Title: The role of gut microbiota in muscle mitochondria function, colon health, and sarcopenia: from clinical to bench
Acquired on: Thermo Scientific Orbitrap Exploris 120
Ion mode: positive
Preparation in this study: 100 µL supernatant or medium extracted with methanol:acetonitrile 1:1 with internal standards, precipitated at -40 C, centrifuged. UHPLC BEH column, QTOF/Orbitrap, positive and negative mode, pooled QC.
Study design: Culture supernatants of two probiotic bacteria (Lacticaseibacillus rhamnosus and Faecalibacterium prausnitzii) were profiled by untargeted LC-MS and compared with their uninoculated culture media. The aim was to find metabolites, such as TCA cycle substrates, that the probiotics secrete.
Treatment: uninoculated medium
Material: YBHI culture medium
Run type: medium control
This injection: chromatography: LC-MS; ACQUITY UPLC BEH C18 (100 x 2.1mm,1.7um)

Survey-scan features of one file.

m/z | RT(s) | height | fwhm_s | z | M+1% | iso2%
195.1 | 243 | 3.8e5 | 7 | - | - | -
704.9 | 243 | 3.6e5 | 5 | - | - | -
426.2 | 243 | 3.3e5 | 6 | - | - | -
359.2 | 244 | 3.3e6 | 3 | - | - | -
418.1 | 244 | 3.1e6 | 4 | 1 | 16 | -
517.3 | 244 | 2.0e6 | 4 | - | - | -
582.8 | 244 | 1.7e6 | 4 | - | - | -
468.3 | 244 | 9.0e5 | 4 | - | - | -
440.1 | 244 | 8.6e5 | 4 | - | - | -
176.1 | 244 | 8.5e5 | 3 | - | - | -
1027.5 | 244 | 7.6e5 | 4 | 1 | 34 | -
470.2 | 244 | 7.5e5 | 3 | - | - | -
270.2 | 244 | 6.1e5 | 4 | - | - | -
658.3 | 244 | 5.7e5 | 5 | - | - | -
704.3 | 244 | 5.6e5 | 4 | - | - | -
1027.0 | 244 | 5.4e5 | 4 | 1 | 94 | -
728.3 | 244 | 4.7e5 | 3 | - | - | -
652.3 | 244 | 4.4e5 | 7 | - | - | -
531.3 | 244 | 4.4e5 | 11 | - | - | -
299.1 | 244 | 3.2e5 | 7 | - | - | -
993.5 | 244 | 3.1e5 | 4 | - | - | -
325.7 | 244 | 3.0e5 | 8 | - | - | -
623.3 | 244 | 2.9e5 | 9 | - | - | -
760.4 | 244 | 2.9e5 | 8 | - | - | -
528.3 | 244 | 2.7e5 | 3 | - | - | -
934.0 | 244 | 2.5e5 | 3 | - | - | -
375.2 | 245 | 3.3e6 | 4 | - | - | -
227.1 | 245 | 3.1e6 | 3 | - | - | -
463.2 | 245 | 2.6e6 | 3 | - | - | -
459.2 | 245 | 2.3e6 | 3 | - | - | -
943.5 | 245 | 2.0e6 | 3 | 1 | 41 | -
460.3 | 245 | 1.2e6 | 7 | - | - | -
213.1 | 245 | 1.1e6 | 5 | - | - | -
471.2 | 245 | 9.5e5 | 5 | - | - | -
474.3 | 245 | 7.6e5 | 9 | - | - | -
549.3 | 245 | 4.4e5 | 3 | - | - | -
694.9 | 245 | 2.7e5 | 3 | - | - | -
771.4 | 245 | 2.7e5 | 9 | - | - | -
1021.5 | 245 | 2.6e5 | 3 | - | - | -
254.2 | 245 | 2.5e5 | 25 | - | - | -
413.2 | 245 | 3.1e6 | 4 | - | - | -
173.1 | 245 | 1.3e6 | 3 | - | - | -
447.2 | 245 | 1.1e6 | 7 | - | - | -
600.3 | 245 | 1.1e6 | 3 | - | - | -
433.2 | 245 | 1.0e6 | 9 | - | - | -
688.4 | 245 | 9.0e5 | 8 | - | - | -
261.1 | 245 | 8.5e5 | 5 | - | - | -
312.2 | 245 | 8.0e5 | 3 | - | - | -
401.2 | 245 | 7.2e5 | 3 | - | - | -
701.3 | 245 | 6.5e5 | 9 | 1 | 22 | -
399.1 | 245 | 6.0e5 | 3 | - | - | -
635.3 | 245 | 5.7e5 | 4 | - | - | -
412.2 | 245 | 5.2e5 | 7 | - | - | -
463.6 | 245 | 4.7e5 | 4 | - | - | -
808.4 | 245 | 4.6e5 | 3 | 1 | 49 | -
807.4 | 245 | 4.1e5 | 3 | - | - | -
694.4 | 245 | 3.6e5 | 5 | - | - | -
751.9 | 245 | 3.1e5 | 3 | - | - | -
431.7 | 245 | 3.1e5 | 3 | - | - | -
734.3 | 245 | 3.0e5 | 5 | - | - | -
566.8 | 245 | 3.0e5 | 6 | - | - | -
711.3 | 245 | 3.0e5 | 4 | - | - | -
84.1 | 245 | 2.7e5 | 9 | - | - | -
340.7 | 245 | 2.5e5 | 3 | - | - | -
611.8 | 246 | 3.3e6 | 3 | 1 | 12 | -
315.2 | 246 | 2.9e6 | 3 | - | - | -
844.4 | 246 | 2.4e6 | 3 | 1 | 40 | 12
317.2 | 246 | 2.0e6 | 7 | - | - | -
436.2 | 246 | 1.9e6 | 3 | - | - | -
229.1 | 246 | 1.7e6 | 7 | - | - | -
530.2 | 246 | 1.6e6 | 5 | - | - | -
682.9 | 246 | 7.3e5 | 7 | - | - | -
534.2 | 246 | 7.2e5 | 6 | 1 | 28 | -
72.6 | 246 | 6.0e5 | 3 | - | - | -
71.8 | 246 | 5.9e5 | 5 | - | - | -
794.4 | 246 | 5.8e5 | 3 | 1 | 41 | -
394.1 | 246 | 5.5e5 | 3 | - | - | -
332.1 | 246 | 5.5e5 | 10 | - | - | -
794.9 | 246 | 4.8e5 | 3 | - | - | -
751.4 | 246 | 4.1e5 | 7 | - | - | -
605.3 | 246 | 3.8e5 | 19 | - | - | -
214.0 | 246 | 3.3e5 | 7 | - | - | -
234.6 | 246 | 3.2e5 | 7 | - | - | -
639.3 | 246 | 3.0e5 | 5 | - | - | -
464.2 | 247 | 3.1e6 | 3 | - | - | -
575.3 | 247 | 2.7e6 | 2 | - | - | -
431.2 | 247 | 2.3e6 | 3 | - | - | -
319.1 | 247 | 2.3e6 | 3 | - | - | -
310.1 | 247 | 1.8e6 | 3 | - | - | -
252.1 | 247 | 8.4e5 | 3 | - | - | -
282.1 | 247 | 7.6e5 | 3 | - | - | -
323.7 | 247 | 7.0e5 | 4 | - | - | -
278.1 | 247 | 6.7e5 | 3 | - | - | -
296.1 | 247 | 5.7e5 | 3 | - | - | -
483.2 | 247 | 5.6e5 | 3 | - | - | -
291.1 | 247 | 3.8e5 | 5 | - | - | -
604.8 | 247 | 3.1e5 | 4 | 1 | 58 | -
586.3 | 247 | 3.1e5 | 7 | - | - | -
152.0 | 247 | 2.9e5 | 4 | - | - | -
769.4 | 247 | 2.7e5 | 5 | - | - | -
490.2 | 247 | 3.4e6 | 3 | - | - | -
511.3 | 247 | 3.0e6 | 4 | 1 | 26 | 16
316.1 | 247 | 1.6e6 | 3 | - | - | -
733.3 | 247 | 8.2e5 | 5 | - | - | -
292.1 | 247 | 7.0e5 | 5 | - | - | -
372.1 | 247 | 5.7e5 | 5 | - | - | -
178.1 | 247 | 4.8e5 | 3 | - | - | -
308.2 | 247 | 3.5e5 | 3 | - | - | -
742.9 | 247 | 3.3e5 | 2 | - | - | -
367.2 | 247 | 3.1e5 | 12 | - | - | -
628.3 | 247 | 3.1e5 | 5 | - | - | -
520.2 | 247 | 2.6e5 | 5 | - | - | -
382.7 | 248 | 3.5e6 | 3 | 1 | 9 | -
501.2 | 248 | 2.2e6 | 3 | - | - | -
529.3 | 248 | 1.4e6 | 3 | - | - | -
348.1 | 248 | 1.2e6 | 3 | - | - | -
542.2 | 248 | 7.3e5 | 3 | - | - | -
341.2 | 248 | 7.1e5 | 3 | - | - | -
719.3 | 248 | 7.0e5 | 5 | 1 | 41 | -
334.2 | 248 | 4.9e5 | 3 | - | - | -
787.4 | 248 | 4.6e5 | 5 | 1 | 54 | -
568.3 | 248 | 4.4e5 | 5 | - | - | -
744.4 | 248 | 3.2e5 | 4 | - | - | -
750.9 | 248 | 3.2e5 | 3 | - | - | -
970.5 | 248 | 2.7e5 | 4 | - | - | -
687.4 | 249 | 2.5e6 | 4 | - | - | -
414.2 | 249 | 2.5e6 | 3 | - | - | -
649.8 | 249 | 2.2e6 | 4 | 1 | 37 | 13
411.2 | 249 | 1.2e6 | 5 | - | - | -
247.1 | 249 | 1.0e6 | 3 | - | - | -
197.1 | 249 | 1.0e6 | 4 | 1 | 15 | -
1135.5 | 249 | 1.0e6 | 3 | 1 | 49 | -
650.8 | 249 | 6.5e5 | 5 | 1 | 45 | -
442.2 | 249 | 6.1e5 | 3 | - | - | -
527.2 | 249 | 6.0e5 | 5 | - | - | -
574.3 | 249 | 5.7e5 | 5 | - | - | -
321.1 | 249 | 5.4e5 | 4 | - | - | -
548.3 | 249 | 5.3e5 | 4 | - | - | -
320.2 | 249 | 4.8e5 | 4 | - | - | -
445.2 | 249 | 4.4e5 | 11 | - | - | -
537.3 | 249 | 3.8e5 | 5 | - | - | -
793.4 | 249 | 3.7e5 | 3 | - | - | -
750.4 | 249 | 3.5e5 | 4 | - | - | -
577.8 | 249 | 3.3e5 | 5 | - | - | -
671.3 | 249 | 3.2e5 | 9 | - | - | -
493.2 | 249 | 3.1e5 | 9 | - | - | -
84.9 | 249 | 3.0e5 | 3 | - | - | -
642.3 | 249 | 2.9e5 | 5 | - | - | -
451.2 | 249 | 2.6e5 | 4 | - | - | -
842.4 | 249 | 2.4e5 | 3 | - | - | -
362.2 | 249 | 3.4e6 | 4 | - | - | -
504.2 | 249 | 3.3e6 | 3 | 1 | 21 | -
560.2 | 249 | 1.7e6 | 3 | - | - | -
650.3 | 249 | 1.4e6 | 5 | - | - | -
460.2 | 249 | 1.1e6 | 4 | - | - | -
629.4 | 249 | 9.8e5 | 3 | 1 | 34 | -
221.1 | 249 | 9.2e5 | 3 | - | - | -
400.2 | 249 | 8.6e5 | 3 | - | - | -
422.2 | 249 | 7.6e5 | 3 | - | - | -
72.1 | 249 | 7.3e5 | 19 | - | - | -
349.2 | 249 | 5.9e5 | 5 | - | - | -
578.3 | 249 | 5.8e5 | 3 | - | - | -
544.3 | 249 | 5.8e5 | 4 | - | - | -
977.5 | 249 | 4.6e5 | 5 | 1 | 65 | -
475.3 | 249 | 4.0e5 | 3 | - | - | -
672.4 | 249 | 4.0e5 | 4 | - | - | -
885.4 | 249 | 3.7e5 | 4 | - | - | -
346.2 | 249 | 2.9e5 | 3 | - | - | -
852.4 | 249 | 2.9e5 | 5 | - | - | -
868.4 | 249 | 2.7e5 | 3 | - | - | -
812.4 | 249 | 2.6e5 | 4 | - | - | -
657.8 | 250 | 2.7e6 | 4 | - | - | -
463.2 | 250 | 2.7e6 | 3 | - | - | -
173.0 | 250 | 2.1e6 | 4 | - | - | -
488.3 | 250 | 1.7e6 | 4 | - | - | -
390.2 | 250 | 1.3e6 | 4 | - | - | -
99.0 | 250 | 6.5e5 | 5 | - | - | -
978.0 | 250 | 5.7e5 | 4 | - | - | -
834.4 | 250 | 4.3e5 | 5 | 1 | 59 | -
509.3 | 250 | 4.3e5 | 6 | - | - | -
480.2 | 250 | 4.2e5 | 4 | - | - | -
475.7 | 250 | 3.9e5 | 5 | - | - | -
725.4 | 250 | 3.3e5 | 6 | - | - | -
452.2 | 250 | 3.1e5 | 6 | - | - | -
1003.5 | 250 | 2.8e5 | 4 | - | - | -
541.3 | 251 | 2.6e6 | 3 | 1 | 27 | -
329.2 | 251 | 2.2e6 | 3 | - | - | -
272.1 | 251 | 1.4e6 | 3 | - | - | -
487.3 | 251 | 8.7e5 | 3 | - | - | -
420.2 | 251 | 8.3e5 | 5 | 1 | 19 | -
439.2 | 251 | 5.7e5 | 3 | - | - | -
725.9 | 251 | 3.0e5 | 13 | - | - | -
746.4 | 251 | 2.5e5 | 4 | - | - | -
376.2 | 251 | 3.3e6 | 5 | - | - | -
430.2 | 251 | 2.2e6 | 3 | - | - | -
324.1 | 251 | 2.2e6 | 5 | 1 | 12 | 24
345.2 | 251 | 1.9e6 | 4 | - | - | -
661.3 | 251 | 1.7e6 | 3 | 1 | 43 | 15
260.2 | 251 | 1.3e6 | 5 | - | - | -
306.2 | 251 | 7.9e5 | 4 | - | - | -
803.9 | 251 | 7.5e5 | 5 | 1 | 35 | -
571.2 | 251 | 6.4e5 | 5 | - | - | -
804.4 | 251 | 6.1e5 | 4 | 1 | 36 | -
483.2 | 251 | 6.0e5 | 5 | - | - | -
112.1 | 251 | 5.9e5 | 4 | - | - | -
348.1 | 251 | 5.6e5 | 5 | - | - | -
263.7 | 251 | 5.0e5 | 4 | - | - | -
730.3 | 251 | 4.9e5 | 5 | - | - | -
849.4 | 251 | 4.3e5 | 5 | 1 | 38 | -
849.9 | 251 | 4.0e5 | 3 | - | - | -
603.3 | 251 | 3.9e5 | 3 | - | - | -
792.3 | 251 | 3.6e5 | 3 | - | - | -
665.3 | 251 | 3.1e5 | 3 | 1 | 52 | -
640.3 | 252 | 2.4e6 | 3 | 1 | 30 | -
683.4 | 252 | 1.7e6 | 3 | 1 | 35 | -
632.2 | 252 | 1.4e6 | 3 | - | - | -
335.1 | 252 | 1.2e6 | 3 | - | - | -
333.2 | 252 | 1.1e6 | 4 | - | - | -
275.2 | 252 | 1.0e6 | 3 | - | - | -
501.7 | 252 | 9.8e5 | 3 | 1 | 25 | -
584.3 | 252 | 9.6e5 | 6 | - | - | -
643.3 | 252 | 5.8e5 | 3 | - | - | -
869.4 | 252 | 4.9e5 | 5 | 1 | 42 | -
499.1 | 252 | 4.7e5 | 3 | 1 | 33 | -
489.8 | 252 | 3.4e5 | 3 | - | - | -
567.2 | 252 | 3.3e5 | 3 | - | - | -
1010.4 | 252 | 3.2e5 | 3 | - | - | -
677.3 | 252 | 3.0e5 | 4 | - | - | -
564.3 | 252 | 2.9e5 | 5 | - | - | -
729.4 | 252 | 2.5e5 | 6 | - | - | -
679.3 | 253 | 2.5e6 | 3 | 1 | 33 | 6
631.3 | 253 | 1.2e6 | 3 | - | - | -
200.1 | 253 | 8.4e5 | 3 | - | - | -
895.4 | 253 | 6.6e5 | 3 | - | - | -
874.4 | 253 | 6.5e5 | 3 | - | - | -
449.2 | 253 | 5.8e5 | 3 | - | - | -
73.0 | 253 | 5.4e5 | 3 | - | - | -
660.8 | 253 | 5.2e5 | 5 | 1 | 49 | -
457.3 | 253 | 4.7e5 | 5 | - | - | -
129.1 | 253 | 4.2e5 | 4 | - | - | -
591.3 | 253 | 4.2e5 | 3 | - | - | -
395.7 | 253 | 4.1e5 | 5 | - | - | -
695.2 | 253 | 4.0e5 | 3 | - | - | -
395.2 | 253 | 3.8e5 | 3 | - | - | -
485.3 | 253 | 3.6e5 | 5 | - | - | -
312.7 | 253 | 2.9e5 | 9 | - | - | -
289.2 | 253 | 2.8e6 | 3 | - | - | -
361.2 | 253 | 1.5e6 | 5 | - | - | -
327.7 | 253 | 1.1e6 | 3 | - | - | -
440.3 | 253 | 1.0e6 | 5 | 1 | 26 | -
383.2 | 253 | 8.6e5 | 3 | - | - | -
503.3 | 253 | 8.2e5 | 7 | - | - | -
438.2 | 253 | 7.7e5 | 4 | - | - | -
201.1 | 253 | 7.4e5 | 3 | - | - | -
322.2 | 253 | 6.4e5 | 3 | - | - | -
465.3 | 253 | 6.1e5 | 5 | - | - | -
391.2 | 253 | 5.8e5 | 3 | - | - | -
495.3 | 253 | 4.7e5 | 4 | - | - | -
288.2 | 253 | 4.7e5 | 4 | - | - | -
1072.5 | 253 | 4.0e5 | 5 | 1 | 52 | -
652.3 | 253 | 3.6e5 | 9 | - | - | -
736.3 | 253 | 3.0e5 | 7 | 1 | 38 | -
536.7 | 253 | 2.4e5 | 5 | - | - | -
546.2 | 254 | 3.9e6 | 3 | 1 | 24 | -
364.1 | 254 | 2.4e6 | 4 | - | - | -
290.1 | 254 | 2.0e6 | 3 | - | - | -
432.2 | 254 | 9.7e5 | 9 | - | - | -
152.1 | 254 | 5.7e5 | 3 | - | - | -
1022.5 | 254 | 4.8e5 | 3 | - | - | -
448.2 | 254 | 4.5e5 | 3 | - | - | -
1054.5 | 254 | 4.3e5 | 5 | 1 | 60 | -
204.1 | 254 | 4.2e5 | 3 | - | - | -
361.7 | 254 | 4.0e5 | 3 | - | - | -
721.4 | 254 | 3.8e5 | 5 | - | - | -
554.3 | 254 | 3.3e5 | 5 | - | - | -
220.6 | 254 | 2.8e5 | 7 | - | - | -
504.3 | 255 | 3.4e6 | 3 | 1 | 22 | -
788.4 | 255 | 2.9e6 | 3 | 1 | 32 | 12
494.3 | 255 | 1.8e6 | 7 | 1 | 33 | -
419.2 | 255 | 1.4e6 | 3 | - | - | -
610.3 | 255 | 7.7e5 | 9 | - | - | -
372.2 | 255 | 7.7e5 | 7 | - | - | -
397.1 | 255 | 5.6e5 | 4 | - | - | -
732.3 | 255 | 5.2e5 | 4 | - | - | -
568.2 | 255 | 4.9e5 | 3 | - | - | -
731.4 | 255 | 4.8e5 | 5 | - | - | -
836.4 | 255 | 4.6e5 | 3 | 1 | 46 | -
489.3 | 255 | 4.2e5 | 4 | - | - | -
623.3 | 255 | 2.6e5 | 3 | - | - | -
600.3 | 255 | 3.3e6 | 3 | 1 | 27 | 7
669.4 | 255 | 3.0e6 | 3 | 1 | 35 | -
406.2 | 255 | 2.0e6 | 3 | - | - | -
785.4 | 255 | 1.8e6 | 4 | 1 | 42 | -
247.7 | 255 | 1.3e6 | 11 | - | - | -
239.1 | 255 | 9.6e5 | 5 | - | - | -
405.2 | 255 | 8.1e5 | 6 | - | - | -
335.2 | 255 | 6.7e5 | 5 | - | - | -
428.2 | 255 | 5.4e5 | 4 | - | - | -
857.4 | 255 | 5.3e5 | 3 | 1 | 60 | -
789.9 | 255 | 4.6e5 | 3 | - | - | -
71.6 | 255 | 4.6e5 | 3 | - | - | -
777.3 | 255 | 4.3e5 | 3 | - | - | -
469.2 | 255 | 3.4e5 | 3 | - | - | -
307.1 | 255 | 3.1e5 | 9 | - | - | -
586.3 | 255 | 3.1e5 | 5 | - | - | -
331.7 | 255 | 3.1e5 | 5 | - | - | -
297.1 | 255 | 2.9e5 | 3 | - | - | -
258.1 | 256 | 3.2e6 | 3 | - | - | -
521.3 | 256 | 1.6e6 | 3 | - | - | -
238.0 | 256 | 1.4e6 | 3 | - | - | -
445.2 | 256 | 1.3e6 | 3 | - | - | -
302.2 | 256 | 1.2e6 | 7 | - | - | -
1041.5 | 256 | 9.1e5 | 3 | 1 | 69 | -
521.8 | 256 | 7.9e5 | 3 | - | - | -
400.2 | 256 | 7.1e5 | 3 | - | - | -
156.6 | 256 | 6.5e5 | 3 | - | - | -
312.2 | 256 | 6.4e5 | 5 | - | - | -
313.0 | 256 | 5.7e5 | 7 | - | - | -
533.8 | 256 | 5.6e5 | 3 | - | - | -
274.1 | 256 | 5.2e5 | 2 | - | - | -
442.2 | 256 | 4.6e5 | 5 | - | - | -
497.3 | 256 | 4.2e5 | 5 | - | - | -
1023.5 | 256 | 3.9e5 | 5 | - | - | -
891.4 | 256 | 3.2e5 | 4 | - | - | -
635.3 | 256 | 2.9e5 | 4 | - | - | -
541.8 | 256 | 2.7e5 | 5 | - | - | -
423.2 | 256 | 2.6e5 | 4 | - | - | -
777.9 | 256 | 2.6e5 | 6 | - | - | -
914.4 | 256 | 2.5e5 | 3 | 1 | 46 | -
818.4 | 256 | 2.5e5 | 5 | - | - | -
498.2 | 257 | 1.8e6 | 3 | 1 | 20 | -
533.3 | 257 | 1.1e6 | 4 | - | - | -
717.3 | 257 | 8.5e5 | 3 | 1 | 28 | -
443.3 | 257 | 6.0e5 | 3 | - | - | -
424.2 | 257 | 5.8e5 | 3 | - | - | -
926.4 | 257 | 4.8e5 | 5 | 1 | 41 | -
685.3 | 257 | 4.3e5 | 4 | - | - | -
616.3 | 257 | 4.3e5 | 3 | - | - | -
589.3 | 257 | 4.2e5 | 3 | - | - | -
558.2 | 257 | 4.1e5 | 5 | - | - | -
678.3 | 257 | 3.0e5 | 5 | - | - | -
497.7 | 257 | 1.5e6 | 4 | 1 | 11 | -
333.2 | 257 | 1.2e6 | 4 | - | - | -
599.3 | 257 | 9.7e5 | 7 | - | - | -
301.2 | 257 | 9.6e5 | 4 | - | - | -
542.3 | 257 | 8.4e5 | 3 | - | - | -
330.2 | 257 | 7.1e5 | 3 | - | - | -
403.1 | 257 | 6.1e5 | 3 | - | - | -
654.1 | 257 | 5.6e5 | 4 | 1 | 63 | -
223.1 | 257 | 5.4e5 | 5 | - | - | -
588.3 | 257 | 4.1e5 | 6 | - | - | -
908.4 | 257 | 3.9e5 | 3 | - | - | -
723.2 | 257 | 3.1e5 | 5 | - | - | -
262.1 | 258 | 3.5e6 | 3 | - | - | -
331.2 | 258 | 1.2e6 | 3 | - | - | -
287.2 | 258 | 9.5e5 | 5 | - | - | -
296.2 | 258 | 8.9e5 | 4 | - | - | -
709.3 | 258 | 8.7e5 | 3 | 1 | 43 | -
810.3 | 258 | 8.5e5 | 3 | 1 | 38 | -
255.1 | 258 | 7.6e5 | 5 | - | - | -
502.2 | 258 | 6.1e5 | 3 | - | - | -
713.3 | 258 | 5.1e5 | 3 | - | - | -
404.2 | 258 | 3.8e5 | 9 | - | - | -
298.2 | 258 | 3.7e5 | 9 | - | - | -
758.4 | 258 | 3.4e5 | 10 | 1 | 49 | -
677.3 | 258 | 2.6e5 | 7 | - | - | -
722.3 | 259 | 2.7e6 | 3 | 1 | 36 | 11
808.4 | 259 | 1.3e6 | 3 | - | - | -
1136.5 | 259 | 1.2e6 | 3 | 1 | 60 | -
518.2 | 259 | 1.1e6 | 7 | - | - | -
618.3 | 259 | 7.6e5 | 4 | - | - | -
356.1 | 259 | 6.8e5 | 3 | - | - | -
862.4 | 259 | 6.2e5 | 5 | 1 | 63 | -
488.2 | 259 | 5.7e5 | 3 | - | - | -
697.3 | 259 | 4.8e5 | 4 | 1 | 36 | -
444.2 | 259 | 4.3e5 | 4 | - | - | -
343.2 | 259 | 3.9e5 | 11 | - | - | -
357.7 | 259 | 2.8e5 | 3 | - | - | -
434.2 | 259 | 2.7e5 | 7 | - | - | -
631.3 | 259 | 3.4e6 | 3 | 1 | 37 | -
1096.5 | 259 | 2.1e6 | 3 | 1 | 57 | -
641.3 | 259 | 2.1e6 | 3 | 1 | 29 | 6
419.2 | 259 | 1.3e6 | 3 | 1 | 28 | -
377.2 | 259 | 1.2e6 | 7 | - | - | -
378.1 | 259 | 8.1e5 | 3 | - | - | -
402.2 | 259 | 6.7e5 | 5 | - | - | -
395.2 | 259 | 5.6e5 | 3 | - | - | -
534.3 | 259 | 4.3e5 | 5 | - | - | -
299.1 | 259 | 4.1e5 | 5 | - | - | -
426.2 | 259 | 3.5e5 | 4 | - | - | -
558.3 | 259 | 3.3e5 | 9 | - | - | -
1118.5 | 259 | 3.1e5 | 3 | - | - | -
548.3 | 260 | 3.5e6 | 4 | 1 | 28 | 16
257.2 | 260 | 3.3e6 | 4 | - | - | -
289.2 | 260 | 1.9e6 | 3 | - | - | -
346.2 | 260 | 1.2e6 | 4 | - | - | -
233.1 | 260 | 1.1e6 | 3 | - | - | -
362.2 | 260 | 8.3e5 | 3 | - | - | -
752.3 | 260 | 8.1e5 | 4 | 1 | 33 | -
390.2 | 260 | 7.3e5 | 4 | - | - | -
